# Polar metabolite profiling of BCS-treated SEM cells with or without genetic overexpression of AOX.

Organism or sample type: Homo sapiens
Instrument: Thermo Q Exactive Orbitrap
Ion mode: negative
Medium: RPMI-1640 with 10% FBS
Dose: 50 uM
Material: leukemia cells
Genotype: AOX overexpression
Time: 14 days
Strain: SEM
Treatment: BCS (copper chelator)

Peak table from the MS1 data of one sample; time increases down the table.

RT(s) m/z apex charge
576 275.092 8.8e4 -
576 345.064 7.2e4 -
576 298.047 7.0e4 -
576 247.046 7.0e4 -
577 306.985 1.1e6 1
577 257.981 7.2e5 1
577 570.999 3.7e5 1
577 365.994 1.5e5 -
577 260.992 9.4e4 -
577 539.025 8.3e4 -
577 366.989 7.7e4 -
577 274.000 7.2e4 -
577 344.060 4.2e5 -
577 74.025 4.1e5 -
577 377.042 1.2e5 1
577 157.014 1.2e5 -
577 319.048 1.1e5 -
577 185.969 1.1e5 -
577 201.981 1.0e5 -
577 319.078 7.3e4 -
577 412.045 6.2e4 -
577 183.102 6.1e4 -
577 138.014 5.8e4 -
579 315.081 7.3e5 1
579 168.028 6.8e5 -
579 366.068 1.8e5 -
579 337.063 1.3e5 -
579 390.997 1.1e5 -
579 331.047 9.8e4 -
579 111.020 8.7e4 -
579 372.971 8.1e4 -
579 321.095 8.1e4 -
579 344.048 7.6e4 -
579 294.993 7.6e4 -
579 316.065 7.4e4 -
579 269.248 7.1e4 -
579 331.055 6.9e4 -
579 335.079 6.9e4 -
579 378.065 6.8e4 -
579 298.053 6.7e4 -
579 99.045 6.3e4 -
580 390.080 1.5e5 -
580 294.083 1.0e5 -
580 214.048 1.3e6 -
580 102.056 9.7e5 -
580 148.050 4.6e5 -
580 129.038 4.4e5 -
580 71.014 3.8e5 -
580 323.062 2.6e5 -
580 175.085 2.2e5 -
580 286.919 1.9e5 -
580 535.026 1.7e5 1
580 185.155 1.6e5 -
580 232.082 1.2e5 -
580 372.038 1.1e5 -
580 249.149 1.1e5 -
580 425.003 1.1e5 -
580 276.072 1.0e5 -
580 366.042 9.1e4 -
580 144.111 9.0e4 -
580 186.026 8.1e4 -
580 228.997 7.3e4 -
580 242.176 6.9e4 -
580 100.986 6.8e4 -
580 356.976 6.2e4 -
581 232.946 7.0e4 -
582 146.040 3.1e5 -
582 186.953 1.0e5 -
582 173.082 8.4e4 -
582 174.013 8.0e4 -
582 380.047 7.7e4 -
582 86.025 7.7e4 -
582 184.001 7.5e4 -
582 321.001 7.3e4 -
582 163.113 6.6e4 -
582 409.098 6.6e4 -
582 227.129 6.4e4 -
582 399.980 6.0e4 -
583 136.040 2.3e5 -
583 187.098 1.4e5 -
583 185.118 8.7e4 -
583 275.040 7.0e4 -
583 135.986 6.9e4 -
584 435.078 5.9e5 1
584 350.073 1.4e5 -
584 261.073 1.1e5 -
585 213.981 5.5e5 -
585 78.959 5.5e5 -
585 175.043 4.5e5 -
585 130.051 3.8e5 -
585 71.014 3.7e5 -
585 329.112 2.2e5 -
585 114.019 1.6e5 -
585 197.995 1.5e5 -
585 98.025 1.5e5 -
585 320.062 1.2e5 -
585 229.958 1.1e5 -
585 118.041 8.4e4 -
586 154.027 6.9e5 -
586 156.030 7.8e4 -
588 168.043 8.5e5 -
588 174.964 1.5e5 -
588 159.030 8.1e4 -
588 211.001 8.0e4 -
588 131.082 7.2e4 -
588 221.082 6.3e4 -
588 113.061 6.0e4 -
588 437.083 5.9e4 -
589 351.057 6.7e5 -
589 364.991 6.3e5 1
589 257.981 4.2e5 1
589 534.122 3.6e5 1
589 358.046 2.3e5 -
589 373.039 1.3e5 -
589 358.091 1.1e5 -
589 359.043 1.0e6 1
589 122.985 3.9e5 -
589 550.116 2.5e5 1
589 134.047 2.3e5 -
589 280.035 2.2e5 -
589 218.035 2.0e5 -
589 242.080 1.8e5 -
589 228.064 1.3e5 -
589 95.962 1.2e5 -
589 88.040 1.1e5 -
589 116.007 1.0e5 -
589 220.032 8.5e4 -
589 337.094 8.4e4 -
589 197.007 8.1e4 -
589 167.035 7.7e4 -
591 152.012 2.5e5 -
591 733.186 7.0e4 -
591 141.092 6.6e4 -
591 133.034 6.4e4 -
591 303.045 5.9e4 -
592 191.010 1.0e5 -
592 184.038 9.7e4 -
592 269.212 7.6e4 -
592 749.184 6.9e4 -
592 81.046 6.5e4 -
592 126.019 6.0e4 -
594 71.014 3.9e5 -
594 374.086 2.3e5 1
594 300.049 8.8e4 -
595 364.069 6.1e4 -
595 108.003 1.6e5 -
595 687.127 1.5e5 1
595 308.068 1.1e5 -
595 392.095 1.1e5 -
595 125.024 7.9e4 -
595 143.035 7.7e4 -
595 109.040 7.6e4 -
595 197.912 6.8e4 -
595 249.061 6.8e4 -
595 164.035 6.5e4 -
596 525.036 2.2e5 -
596 392.058 1.0e5 -
597 101.024 1.3e6 -
597 686.125 5.4e5 -
597 306.056 2.9e5 -
597 197.977 1.7e5 -
597 197.996 1.6e5 -
597 473.080 1.4e5 -
597 306.066 1.2e5 -
597 154.003 1.1e5 -
597 153.990 1.1e5 -
597 267.072 7.3e4 -
597 509.057 6.9e4 -
597 341.975 6.2e4 -
598 307.064 1.3e6 -
598 71.014 4.1e5 -
598 697.054 1.0e5 -
598 197.057 9.8e4 -
598 154.995 8.8e4 -
598 858.139 8.5e4 -
598 154.002 8.0e4 -
598 198.060 8.0e4 -
598 717.066 7.9e4 -
598 236.036 7.3e4 -
598 309.060 6.8e4 -
598 393.037 6.8e4 -
599 675.073 2.8e5 1
599 678.076 7.2e4 -
600 193.035 1.1e5 -
600 343.019 9.0e4 -
600 354.073 7.8e4 -
600 489.075 7.4e4 -
600 86.033 7.1e4 -
600 125.006 6.1e4 -
600 398.058 5.9e4 -
601 363.033 1.2e6 1
601 502.992 9.8e4 -
601 251.024 2.3e5 -
601 546.098 1.1e5 -
601 153.990 9.0e4 -
601 275.041 6.5e4 -
601 241.145 6.1e4 -
602 381.044 7.0e5 1
602 385.015 6.6e4 -
603 475.066 6.7e5 1
603 305.051 2.3e5 -
603 163.113 9.6e4 -
603 446.033 8.2e4 -
603 189.004 6.5e4 -
603 84.009 6.4e4 -
603 156.001 6.4e4 -
603 100.987 6.2e4 -
604 431.076 8.7e5 1
604 146.046 1.1e6 -
604 364.991 9.4e5 1
604 152.989 7.5e5 -
604 374.041 6.5e5 -
604 218.030 5.5e5 -
604 392.051 5.4e5 -
604 347.041 5.1e5 -
604 217.016 3.1e5 -
604 127.999 2.9e5 -
604 174.041 2.0e5 -
604 550.117 1.8e5 -
604 413.066 1.7e5 -
604 172.958 1.6e5 -
604 129.024 1.4e5 -
604 426.069 1.4e5 -
604 116.983 1.1e5 -
604 382.080 1.0e5 -
604 585.076 8.7e4 -
604 566.979 8.7e4 -
604 436.054 8.6e4 -
604 441.069 8.3e4 -
604 583.024 7.3e4 -
604 457.056 7.3e4 -
604 327.033 6.3e4 -
604 406.008 5.9e4 -
605 257.981 1.0e6 1
605 306.985 8.9e5 1
605 339.057 1.7e5 -
605 349.041 8.6e4 -
605 260.992 6.2e4 -
605 471.025 5.9e4 -
606 164.056 8.8e5 -
606 351.057 7.7e5 -
606 136.040 2.2e5 -
606 138.986 2.2e5 -
606 201.021 1.4e5 -
606 568.129 1.3e5 -
606 116.035 1.1e5 -
606 350.975 1.0e5 -
606 72.993 1.0e5 -
606 146.983 1.0e5 -
606 185.986 8.2e4 -
606 278.998 7.5e4 -
606 177.004 7.2e4 -
606 523.074 6.1e4 -
607 566.114 1.6e5 1
607 602.135 8.1e4 -
607 89.024 1.2e6 -
607 210.033 1.1e6 1
607 390.036 1.0e6 -
607 71.014 8.2e5 -
607 443.013 6.0e5 -
607 425.003 4.9e5 -
607 112.988 4.5e5 -
607 130.998 3.5e5 -
607 520.990 2.9e5 -
607 502.980 2.3e5 -
607 461.023 1.4e5 -
607 395.027 1.2e5 -
607 100.012 1.1e5 -
607 227.961 1.1e5 -
607 599.020 9.9e4 1
607 428.951 9.2e4 -
607 235.027 9.1e4 -
607 166.040 9.0e4 -
607 131.071 6.4e4 -
607 142.051 6.2e4 -
607 366.056 6.1e4 -
608 584.124 1.6e5 -
608 617.032 9.1e4 -
608 487.100 8.9e4 -
608 381.013 5.8e4 -
608 130.023 1.3e6 -
608 83.014 1.0e6 -
608 88.012 2.8e5 -
608 152.980 2.4e5 -
608 166.044 2.0e5 -
608 405.029 2.0e5 -
608 361.039 1.7e5 -
608 118.023 1.5e5 -
608 209.020 1.0e5 -
608 385.052 9.9e4 -
608 216.019 9.1e4 -
608 96.009 8.2e4 -
608 139.004 6.0e4 -
610 426.957 6.4e5 -
610 364.056 1.1e5 -
610 539.001 9.8e4 -
610 365.053 5.6e5 -
610 193.024 5.1e5 -
610 112.012 3.1e5 -
610 343.029 2.6e5 1
610 151.040 2.4e5 -
610 403.062 2.2e5 -
610 281.028 2.1e5 -
610 131.023 2.1e5 -
610 294.049 1.5e5 -
610 393.037 1.4e5 -
610 208.046 1.4e5 -
610 294.993 1.3e5 1
610 191.088 1.1e5 -
610 183.971 8.8e4 -
610 86.033 8.6e4 -
610 103.040 8.1e4 -
610 213.001 8.1e4 -
610 377.017 8.0e4 -
610 299.039 7.4e4 -
610 313.004 7.2e4 -
610 207.051 6.8e4 -
610 580.958 6.7e4 -
610 293.997 6.4e4 -
611 423.039 4.1e5 -
611 441.049 3.9e5 1
611 251.017 1.2e5 -
611 640.031 6.5e4 -
611 637.051 6.2e4 -
611 427.958 1.8e5 -
611 428.027 1.5e5 -
611 487.021 1.2e5 -
611 346.046 1.1e5 -
611 444.016 1.1e5 1
611 313.044 9.7e4 -
611 346.056 7.9e4 -
611 199.134 6.9e4 -
611 430.061 6.2e4 -
613 427.024 2.3e5 -
613 147.036 1.6e5 -
613 504.008 1.1e5 -
613 303.035 1.1e5 -
613 168.991 9.7e4 -
614 505.030 8.4e4 -
614 96.977 1.4e5 -
614 379.029 1.3e5 -
614 177.040 8.8e4 -
614 247.967 8.6e4 -
614 439.012 8.0e4 -
614 200.174 7.9e4 -
614 148.994 7.8e4 -
614 820.086 7.6e4 -
614 250.986 7.0e4 -
614 381.543 7.0e4 -
614 462.026 6.0e4 -
616 320.062 1.1e5 -
616 364.991 3.4e5 1
616 95.980 2.2e5 -
616 361.018 2.1e5 1
616 481.039 1.6e5 2
616 258.038 1.1e5 -
616 135.971 9.0e4 -
616 154.981 8.2e4 -
616 130.014 6.8e4 -
616 253.050 5.8e4 -
618 302.533 3.7e5 -
618 613.142 1.9e5 -
618 197.995 1.7e5 -
618 368.008 1.1e5 -
618 628.059 9.6e4 -
618 365.009 8.2e4 -
619 425.038 1.3e6 1
619 407.027 9.0e5 1
619 341.073 4.7e5 -
619 424.042 4.1e5 -
619 406.031 2.7e5 -
619 390.981 9.9e4 -
619 200.974 7.6e4 -
619 614.146 6.8e4 -
619 417.052 6.4e4 -
621 146.025 8.2e4 -
621 342.076 7.7e4 -
621 440.998 5.9e4 -
622 105.019 1.1e6 -
622 422.026 1.4e5 -
622 399.042 1.1e5 -
622 198.059 7.1e4 -
622 424.025 6.7e4 -
624 208.018 2.3e5 -
624 755.080 1.8e5 1
624 421.024 1.4e5 -
624 377.034 7.6e4 1
624 153.990 6.6e4 -
624 310.988 6.4e4 -
624 183.103 6.4e4 -
624 209.019 6.2e4 -
624 133.087 6.0e4 -
625 423.022 5.6e5 -
625 228.996 3.4e5 -
625 578.960 2.5e5 1
625 415.037 2.0e5 1
625 197.977 1.8e5 -
625 459.001 1.0e5 -
625 388.966 6.4e4 -
626 437.019 1.8e5 -
